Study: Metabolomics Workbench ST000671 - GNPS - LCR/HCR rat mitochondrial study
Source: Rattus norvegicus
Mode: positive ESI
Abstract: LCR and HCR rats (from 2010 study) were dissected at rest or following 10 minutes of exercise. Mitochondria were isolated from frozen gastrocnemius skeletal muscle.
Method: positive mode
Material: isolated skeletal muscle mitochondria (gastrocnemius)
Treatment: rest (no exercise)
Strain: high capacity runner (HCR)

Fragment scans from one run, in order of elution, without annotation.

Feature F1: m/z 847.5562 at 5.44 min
{121.0621, 11}|{219.1719, 74}|{552.3336, 152}|{574.2432, 31}|{606.2817, 64}|{770.5169, 90}|{774.4767, 126}|{830.5271, 37}|{847.5551, 999}

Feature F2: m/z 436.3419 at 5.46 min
{149.0233, 336}|{391.2850, 349}|{436.3415, 999}

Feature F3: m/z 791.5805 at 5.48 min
{57.0747, 11}|{184.0740, 52}|{219.1794, 13}|{220.1762, 21}|{385.2675, 17}|{400.2634, 17}|{575.4953, 14}|{601.5223, 156}|{602.5233, 999}|{650.5186, 33}|{704.5245, 15}|{754.5257, 31}|{774.5267, 173}

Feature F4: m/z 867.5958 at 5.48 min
{184.0721, 196}|{233.1900, 17}|{590.5020, 72}|{590.5240, 312}|{651.5293, 19}|{780.4786, 62}|{780.5396, 245}|{826.5476, 21}|{850.5652, 109}|{867.5847, 999}

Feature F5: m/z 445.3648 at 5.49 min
{133.0828, 139}|{165.0900, 206}|{185.1164, 328}|{210.1228, 175}|{316.1754, 999}|{427.3439, 166}|{428.3014, 540}|{445.3589, 169}

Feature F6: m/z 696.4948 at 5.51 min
{131.0739, 7}|{233.1890, 22}|{253.2122, 20}|{277.2171, 32}|{289.2615, 11}|{581.5195, 8}|{581.5438, 99}|{694.2858, 33}|{696.4978, 999}

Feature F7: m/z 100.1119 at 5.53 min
{53.0410, 57}|{55.0572, 850}|{83.0871, 813}|{100.1142, 999}

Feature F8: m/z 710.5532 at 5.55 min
{88.1121, 69}|{121.1032, 15}|{133.0852, 34}|{149.0997, 22}|{165.0865, 23}|{223.1478, 14}|{267.2319, 57}|{267.2439, 33}|{277.2168, 38}|{311.2558, 24}|{416.1729, 46}|{675.5245, 35}|{693.4562, 137}|{693.4825, 52}|{693.5051, 119}|{710.5532, 999}

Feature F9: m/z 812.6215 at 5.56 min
{125.0039, 13}|{184.0705, 160}|{281.2458, 77}|{387.2863, 29}|{623.5040, 23}|{625.5104, 79}|{626.5217, 251}|{627.5325, 242}|{671.4952, 186}|{671.5260, 32}|{727.4821, 12}|{754.5344, 600}|{777.5773, 54}|{777.6121, 13}|{795.5735, 19}|{803.9937, 13}|{804.0276, 19}|{812.6127, 999}

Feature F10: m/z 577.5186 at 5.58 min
{57.0744, 40}|{89.0573, 54}|{122.0647, 44}|{133.0842, 119}|{134.0879, 61}|{147.0750, 43}|{149.0950, 43}|{177.1081, 68}|{233.1907, 40}|{234.1900, 105}|{277.2118, 156}|{278.2179, 106}|{322.2447, 56}|{447.2504, 75}|{448.2606, 164}|{516.3651, 50}|{560.3824, 999}|{577.5168, 988}

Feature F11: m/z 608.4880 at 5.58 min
{218.1355, 22}|{253.2123, 36}|{591.3603, 146}|{608.4849, 999}

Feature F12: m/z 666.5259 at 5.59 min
{100.1133, 9}|{133.0864, 42}|{233.1838, 55}|{267.2292, 52}|{267.2413, 44}|{537.3818, 210}|{621.2902, 68}|{621.3063, 123}|{649.3371, 185}|{649.4432, 447}|{649.5034, 46}|{666.5267, 999}

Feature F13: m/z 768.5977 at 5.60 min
{86.0943, 32}|{184.0721, 843}|{185.0777, 34}|{277.2161, 72}|{281.2473, 123}|{341.3015, 40}|{577.5201, 155}|{578.5182, 218}|{579.5235, 999}|{579.5641, 35}|{627.4673, 45}|{627.5168, 36}|{653.5275, 69}|{709.4214, 48}|{733.5610, 88}|{751.5350, 259}

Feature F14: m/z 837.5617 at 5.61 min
{184.0733, 53}|{354.2882, 27}|{569.4529, 69}|{577.4918, 35}|{577.5202, 548}|{601.4960, 18}|{601.5227, 53}|{651.5359, 338}|{652.5377, 999}|{652.5807, 184}|{695.5121, 114}|{696.4846, 187}|{696.5147, 548}|{752.5193, 119}|{752.5350, 99}|{776.6199, 40}|{820.6022, 145}

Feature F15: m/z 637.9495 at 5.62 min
{57.0702, 86}|{88.1136, 237}|{271.1528, 170}|{277.2148, 114}|{509.1849, 103}|{621.3127, 999}|{637.9579, 743}

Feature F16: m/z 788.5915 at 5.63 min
{184.0708, 121}|{313.2327, 11}|{647.5015, 999}|{729.4733, 11}|{730.5381, 448}|{771.4557, 11}

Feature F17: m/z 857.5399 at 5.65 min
{74.0952, 42}|{184.0701, 776}|{185.0777, 92}|{186.0737, 151}|{219.1749, 106}|{579.5353, 999}

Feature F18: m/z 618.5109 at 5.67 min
{88.1138, 180}|{88.1211, 70}|{341.3014, 170}|{377.0903, 34}|{531.4017, 101}|{583.3259, 42}|{601.3165, 108}|{618.5081, 999}

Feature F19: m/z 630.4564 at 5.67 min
{57.0723, 18}|{100.1159, 9}|{133.0860, 10}|{147.0764, 8}|{149.0952, 8}|{163.0977, 8}|{177.1108, 16}|{209.1152, 9}|{233.1928, 17}|{261.2150, 8}|{277.2162, 26}|{291.1971, 13}|{345.2141, 12}|{453.7485, 42}|{509.8112, 16}|{531.4031, 104}|{565.8769, 11}|{630.4551, 999}

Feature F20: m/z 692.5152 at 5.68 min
{184.0741, 264}|{577.5129, 16}|{692.5244, 999}

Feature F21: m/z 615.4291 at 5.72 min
{87.0431, 14}|{121.0691, 14}|{165.0911, 10}|{249.0959, 47}|{259.2069, 12}|{277.2168, 17}|{293.1224, 8}|{438.7320, 5}|{550.8443, 41}|{552.3094, 41}|{564.3420, 24}|{598.4713, 6}|{615.4308, 999}

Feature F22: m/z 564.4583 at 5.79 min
{71.0858, 15}|{74.9889, 17}|{99.0425, 19}|{99.1170, 21}|{102.9857, 44}|{111.1189, 23}|{120.9951, 269}|{167.1795, 33}|{169.1934, 28}|{193.0162, 198}|{211.0302, 73}|{253.2120, 103}|{289.1825, 181}|{361.2047, 147}|{379.2148, 193}|{435.3063, 57}|{547.4036, 999}|{547.4453, 16}

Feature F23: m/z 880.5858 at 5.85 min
{184.0722, 129}|{603.5300, 227}|{780.5498, 36}|{781.5624, 28}|{793.5756, 9}|{863.5572, 34}|{880.5826, 999}

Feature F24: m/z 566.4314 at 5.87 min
{57.0720, 45}|{120.9975, 249}|{122.9940, 114}|{195.0036, 21}|{195.0173, 62}|{289.1862, 75}|{290.1867, 125}|{291.1741, 201}|{363.2070, 281}|{380.2126, 86}|{549.3978, 626}|{549.4166, 138}|{549.4276, 173}|{566.4293, 999}

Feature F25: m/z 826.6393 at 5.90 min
{184.0739, 99}|{295.2639, 17}|{341.3045, 100}|{367.1932, 13}|{388.2903, 12}|{455.1868, 54}|{502.3203, 13}|{627.5345, 999}|{641.5399, 10}|{651.5348, 183}|{739.4533, 12}|{768.5547, 437}|{783.4252, 17}|{783.4524, 16}|{791.5272, 26}|{808.5855, 25}

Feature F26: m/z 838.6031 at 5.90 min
{651.5316, 16}|{652.5354, 30}|{653.5486, 999}|{697.5178, 167}|{780.5527, 65}

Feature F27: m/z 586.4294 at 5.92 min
{57.0710, 15}|{113.1324, 9}|{121.0629, 9}|{145.0566, 6}|{165.0909, 8}|{177.1144, 7}|{179.1083, 9}|{209.1148, 7}|{219.1366, 8}|{233.1746, 6}|{233.1894, 16}|{259.2055, 8}|{277.2165, 9}|{303.2224, 9}|{321.2353, 11}|{389.3381, 9}|{465.8062, 8}|{586.4297, 999}

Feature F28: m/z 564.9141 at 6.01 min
{57.0734, 57}|{87.0427, 30}|{121.0664, 70}|{133.0661, 18}|{234.1955, 12}|{259.2069, 77}|{564.9186, 999}

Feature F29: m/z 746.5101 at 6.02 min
{86.0978, 15}|{105.0708, 18}|{119.0842, 10}|{147.1177, 14}|{184.0736, 452}|{185.0764, 110}|{186.0778, 51}|{277.2091, 77}|{362.2465, 126}|{383.2548, 19}|{385.2731, 273}|{387.2927, 28}|{449.2251, 30}|{605.4924, 98}|{744.0951, 19}|{746.5158, 999}

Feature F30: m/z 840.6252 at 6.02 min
{184.0734, 149}|{233.1911, 11}|{277.2177, 14}|{600.5050, 47}|{635.5083, 12}|{653.5654, 40}|{654.5518, 80}|{655.5554, 276}|{657.4786, 21}|{699.5123, 20}|{711.4111, 17}|{741.5070, 29}|{741.5466, 13}|{780.4794, 10}|{781.4707, 12}|{782.5670, 999}|{823.5278, 46}|{823.5629, 34}

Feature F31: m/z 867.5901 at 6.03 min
{184.0710, 164}|{185.0745, 42}|{186.0705, 42}|{186.0849, 63}|{457.2966, 131}|{651.5034, 118}|{651.5311, 524}|{780.5898, 86}|{807.5627, 175}|{808.5748, 999}|{809.5383, 131}|{809.5590, 319}|{809.5870, 972}|{828.5460, 133}|{828.5785, 88}|{829.5457, 89}

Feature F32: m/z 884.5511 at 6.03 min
{87.0460, 35}|{184.0708, 129}|{186.0762, 17}|{262.0538, 252}|{277.2192, 42}|{802.5508, 18}|{840.5150, 18}|{867.5834, 120}|{884.5416, 999}

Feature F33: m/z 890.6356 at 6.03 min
{86.1050, 16}|{184.0704, 196}|{613.5278, 21}|{629.5429, 117}|{630.5506, 626}|{630.5970, 21}|{649.5145, 81}|{651.5610, 11}|{652.5457, 16}|{718.9072, 80}|{791.5173, 12}|{806.5383, 36}|{806.5710, 66}|{807.5710, 619}|{830.5176, 86}|{832.5912, 999}|{872.4493, 25}|{890.6418, 504}

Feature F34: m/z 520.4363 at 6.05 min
{89.0637, 37}|{99.0436, 91}|{121.0654, 58}|{165.0923, 76}|{209.1955, 43}|{253.2176, 450}|{391.2830, 459}|{503.3244, 88}|{503.3985, 44}|{503.4146, 231}|{520.4375, 999}

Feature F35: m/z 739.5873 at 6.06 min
{59.0640, 19}|{86.1037, 7}|{295.2678, 35}|{312.2594, 13}|{314.2785, 23}|{339.2850, 13}|{556.4971, 162}|{556.5345, 28}|{598.4907, 419}|{599.5054, 255}|{624.4961, 44}|{624.5199, 9}|{624.5362, 27}|{680.4722, 19}|{680.5026, 230}|{722.5008, 48}|{722.5560, 64}|{739.5807, 999}

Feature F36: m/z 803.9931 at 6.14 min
{184.0721, 473}|{185.0696, 12}|{185.0796, 45}|{186.0761, 10}|{219.1783, 30}|{220.1756, 11}|{618.5332, 12}|{621.4816, 195}|{662.5171, 84}|{663.5201, 13}|{745.4674, 35}|{758.5500, 14}|{782.5240, 30}|{782.5723, 999}|{783.5706, 914}|{784.5781, 402}

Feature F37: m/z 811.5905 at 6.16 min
{124.9992, 5}|{184.0721, 115}|{185.0770, 42}|{186.0764, 45}|{187.0794, 13}|{782.5596, 9}|{806.5461, 9}|{806.5717, 19}|{811.5869, 999}

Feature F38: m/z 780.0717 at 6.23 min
{184.0730, 657}|{185.0782, 53}|{575.4937, 40}|{597.4782, 168}|{624.5112, 56}|{721.4797, 260}|{758.5653, 679}|{759.4480, 41}|{759.5699, 999}|{760.5670, 389}|{761.5809, 34}

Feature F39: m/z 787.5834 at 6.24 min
{86.0988, 9}|{124.9991, 6}|{184.0727, 130}|{185.0751, 31}|{186.0784, 53}|{187.0823, 12}|{580.5380, 6}|{603.5083, 7}|{624.4938, 7}|{646.4866, 39}|{744.4788, 19}|{758.5479, 7}|{782.5347, 6}|{782.5623, 26}|{782.5916, 28}|{787.5858, 999}

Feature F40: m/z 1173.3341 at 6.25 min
{184.0719, 173}|{758.5503, 235}|{758.5808, 253}|{759.5783, 140}|{780.5522, 573}|{781.5573, 338}|{782.5640, 999}|{782.6043, 214}|{783.5707, 396}|{784.5675, 88}|{804.5443, 328}|{805.5487, 312}|{805.5786, 150}|{806.5673, 500}|{808.5650, 184}|{808.5907, 107}|{830.5771, 124}|{1173.3369, 772}

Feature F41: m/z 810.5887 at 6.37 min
{124.9994, 7}|{184.0728, 218}|{185.0756, 57}|{186.0772, 20}|{808.0013, 7}|{810.5891, 999}

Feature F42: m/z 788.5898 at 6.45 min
{124.9984, 5}|{164.0054, 6}|{184.0722, 108}|{185.0759, 49}|{186.0776, 46}|{187.0833, 7}|{603.5308, 79}|{625.5177, 34}|{647.4980, 203}|{745.4661, 56}|{771.4247, 9}|{788.5944, 999}

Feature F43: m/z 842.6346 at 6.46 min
{184.0728, 111}|{637.5126, 15}|{657.5735, 24}|{659.4997, 99}|{759.5698, 15}|{783.4948, 107}|{784.5819, 999}|{842.6366, 130}

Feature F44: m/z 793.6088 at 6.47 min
{184.0729, 294}|{185.0763, 64}|{186.0768, 39}|{651.5317, 78}|{652.5363, 999}|{784.5845, 15}|{785.5782, 13}|{791.0391, 13}

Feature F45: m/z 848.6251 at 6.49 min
{184.0722, 136}|{364.2646, 14}|{385.2741, 30}|{386.2783, 19}|{553.3359, 13}|{608.5117, 26}|{748.5289, 53}|{749.5276, 170}|{786.4593, 12}|{788.4765, 55}|{788.5072, 34}|{790.5733, 999}|{848.6180, 288}

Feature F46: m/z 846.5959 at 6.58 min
{184.0742, 118}|{367.1946, 74}|{493.2372, 9}|{743.4240, 38}|{759.5697, 42}|{764.5437, 11}|{766.6622, 9}|{786.4747, 756}|{787.4327, 8}|{787.4565, 21}|{846.6068, 999}

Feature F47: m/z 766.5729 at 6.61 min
{184.0730, 157}|{341.3046, 102}|{625.5163, 999}

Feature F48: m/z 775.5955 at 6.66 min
{184.0734, 22}|{292.2980, 37}|{293.3023, 27}|{305.2826, 17}|{385.2733, 846}|{386.2769, 999}|{390.2762, 514}|{391.2796, 409}|{508.2803, 50}|{509.2840, 75}|{633.5245, 38}|{634.5256, 487}|{757.5367, 68}|{773.0596, 17}

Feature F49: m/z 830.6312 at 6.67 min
{125.0007, 51}|{184.0723, 870}|{227.1365, 111}|{483.3700, 46}|{590.5240, 51}|{625.5065, 66}|{647.4886, 134}|{647.5151, 97}|{731.5505, 43}|{742.5526, 43}|{743.5774, 275}|{771.4916, 262}|{771.5361, 44}|{772.5812, 999}|{772.6129, 102}|{787.4639, 74}|{827.9261, 45}|{827.9748, 45}

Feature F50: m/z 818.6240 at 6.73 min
{184.0729, 283}|{677.5476, 38}|{760.5823, 999}

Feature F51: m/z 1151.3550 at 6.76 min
{184.0749, 83}|{478.3410, 45}|{599.5117, 73}|{651.5341, 27}|{760.5822, 795}|{760.6434, 29}|{761.5741, 75}|{782.5624, 999}|{783.5675, 156}|{1023.2122, 33}|{1151.3607, 480}

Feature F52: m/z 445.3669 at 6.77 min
{69.0701, 14}|{81.0691, 15}|{121.0639, 28}|{134.0884, 22}|{139.0742, 28}|{166.0903, 16}|{193.0862, 20}|{203.1063, 14}|{278.2324, 16}|{289.2895, 88}|{307.2982, 108}|{315.1780, 105}|{315.2020, 13}|{316.1811, 155}|{417.3685, 44}|{427.3568, 125}|{428.3052, 405}|{445.3656, 999}

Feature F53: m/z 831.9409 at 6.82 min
{184.0739, 999}|{368.2144, 46}|{786.6020, 135}|{788.4634, 316}|{811.6177, 138}

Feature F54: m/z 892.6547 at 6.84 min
{184.0724, 97}|{369.1934, 19}|{650.4617, 14}|{651.5341, 246}|{652.4844, 12}|{652.5370, 999}|{761.5875, 15}|{789.4572, 102}|{792.5511, 212}|{793.5543, 980}|{831.5236, 30}|{832.5034, 177}|{834.5961, 729}|{892.6562, 382}

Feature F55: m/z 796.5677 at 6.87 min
{184.0723, 44}|{356.2822, 5}|{483.3323, 6}|{607.5638, 6}|{627.5355, 20}|{651.5337, 42}|{652.5397, 31}|{653.5380, 173}|{654.5433, 167}|{655.5457, 479}|{760.5896, 6}|{779.5117, 21}|{796.5643, 999}

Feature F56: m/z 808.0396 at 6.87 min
{125.0006, 47}|{184.0724, 999}|{185.0788, 123}|{625.5280, 59}|{652.5328, 154}|{749.5275, 39}|{786.5867, 258}|{787.6107, 106}

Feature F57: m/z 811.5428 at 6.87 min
{86.0974, 18}|{124.9990, 50}|{184.0723, 999}|{185.0753, 220}|{809.0094, 49}

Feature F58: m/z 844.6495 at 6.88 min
{184.0734, 151}|{659.5916, 96}|{703.5413, 24}|{761.5828, 18}|{786.5980, 999}|{844.6481, 199}

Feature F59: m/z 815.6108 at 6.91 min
{164.0063, 9}|{184.0732, 90}|{185.0768, 51}|{186.0775, 58}|{187.0813, 15}|{488.2173, 5}|{630.5521, 13}|{652.5335, 15}|{673.5374, 10}|{674.5209, 157}|{759.5894, 13}|{772.4987, 77}|{815.6168, 999}

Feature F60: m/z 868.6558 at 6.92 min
{184.0725, 113}|{627.5385, 29}|{628.5321, 118}|{765.4528, 15}|{768.5543, 23}|{769.5541, 110}|{808.4924, 22}|{808.5181, 16}|{810.5973, 999}|{868.6452, 244}

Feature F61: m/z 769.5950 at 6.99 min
{341.3052, 70}|{342.3078, 65}|{627.5330, 103}|{628.5361, 999}

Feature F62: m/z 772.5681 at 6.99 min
{170.0564, 10}|{184.0723, 114}|{277.2125, 7}|{341.3046, 8}|{343.3101, 9}|{385.2748, 25}|{526.2733, 7}|{526.2927, 16}|{601.5333, 7}|{603.5327, 164}|{627.5262, 10}|{628.5230, 9}|{628.5475, 8}|{629.5461, 53}|{630.5438, 40}|{631.5493, 173}|{752.5151, 21}|{772.5775, 999}

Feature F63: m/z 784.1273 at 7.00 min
{124.9996, 50}|{166.0644, 23}|{184.0725, 999}|{185.0732, 117}|{185.0828, 57}|{219.1754, 26}|{459.2180, 51}|{628.5347, 60}|{781.0789, 33}

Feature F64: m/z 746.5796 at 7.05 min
{184.0727, 132}|{185.0757, 27}|{186.0773, 8}|{603.5335, 50}|{604.5353, 88}|{605.5394, 514}|{746.5817, 999}

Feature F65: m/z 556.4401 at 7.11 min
{264.2653, 60}|{265.2700, 91}|{266.2733, 30}|{283.2691, 94}|{371.2392, 71}|{537.5209, 129}|{537.5488, 86}|{538.5080, 65}|{538.5410, 645}|{539.4124, 86}|{539.5074, 86}|{556.4343, 999}

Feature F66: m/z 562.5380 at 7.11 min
{88.1101, 7}|{89.0599, 21}|{121.0617, 33}|{133.0894, 56}|{151.0957, 9}|{159.0767, 9}|{195.1196, 200}|{251.2437, 24}|{295.2625, 38}|{363.2991, 43}|{433.3117, 46}|{433.3290, 219}|{517.4697, 682}|{527.4322, 188}|{545.4492, 174}|{562.5355, 999}

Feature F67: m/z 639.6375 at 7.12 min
{88.1135, 315}|{264.2657, 130}|{282.2763, 33}|{510.1858, 11}|{510.2766, 6}|{516.5143, 23}|{534.5251, 257}|{552.5286, 93}|{622.3802, 19}|{622.4063, 53}|{639.6379, 999}

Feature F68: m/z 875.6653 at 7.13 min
{184.0734, 13}|{294.3181, 12}|{367.1969, 34}|{368.1976, 50}|{385.2724, 169}|{392.2914, 87}|{508.2525, 11}|{508.2801, 24}|{635.5289, 49}|{635.5535, 24}|{772.4538, 18}|{776.5606, 654}|{787.5968, 17}|{788.6089, 26}|{814.5068, 44}|{815.5073, 999}|{816.5034, 17}|{875.6583, 120}

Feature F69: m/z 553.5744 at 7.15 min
{252.2680, 37}|{253.2721, 38}|{264.2676, 403}|{265.2713, 444}|{270.2776, 13}|{271.2836, 15}|{282.2791, 53}|{283.2822, 63}|{505.5175, 35}|{517.5150, 114}|{535.5274, 999}

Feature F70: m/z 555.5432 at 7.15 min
{253.2713, 44}|{264.2680, 141}|{265.2713, 296}|{266.2765, 279}|{267.2755, 76}|{283.2815, 141}|{284.2770, 24}|{414.2768, 38}|{537.5290, 999}

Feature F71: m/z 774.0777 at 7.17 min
{184.0728, 999}|{630.5553, 40}|{631.5427, 158}|{632.5560, 546}|{632.5773, 119}

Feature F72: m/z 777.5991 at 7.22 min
{294.3156, 42}|{295.3197, 36}|{307.2990, 34}|{308.3049, 31}|{385.2733, 843}|{386.2768, 999}|{392.2920, 506}|{393.2949, 421}|{467.3303, 18}|{508.2820, 50}|{509.2837, 67}|{635.5372, 41}|{636.5407, 470}|{759.5471, 66}|{775.0861, 21}

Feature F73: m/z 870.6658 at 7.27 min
{184.0719, 157}|{579.5303, 50}|{602.4851, 26}|{602.5222, 98}|{685.5897, 24}|{685.6179, 30}|{720.5374, 40}|{726.4877, 41}|{726.5202, 103}|{726.5494, 20}|{728.5289, 41}|{782.5629, 30}|{783.5705, 78}|{784.5699, 24}|{785.5814, 825}|{810.6382, 24}|{812.6133, 999}|{870.6575, 29}

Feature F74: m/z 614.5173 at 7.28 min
{100.1131, 920}|{266.9888, 138}|{281.0168, 212}|{551.3196, 445}|{563.3484, 999}
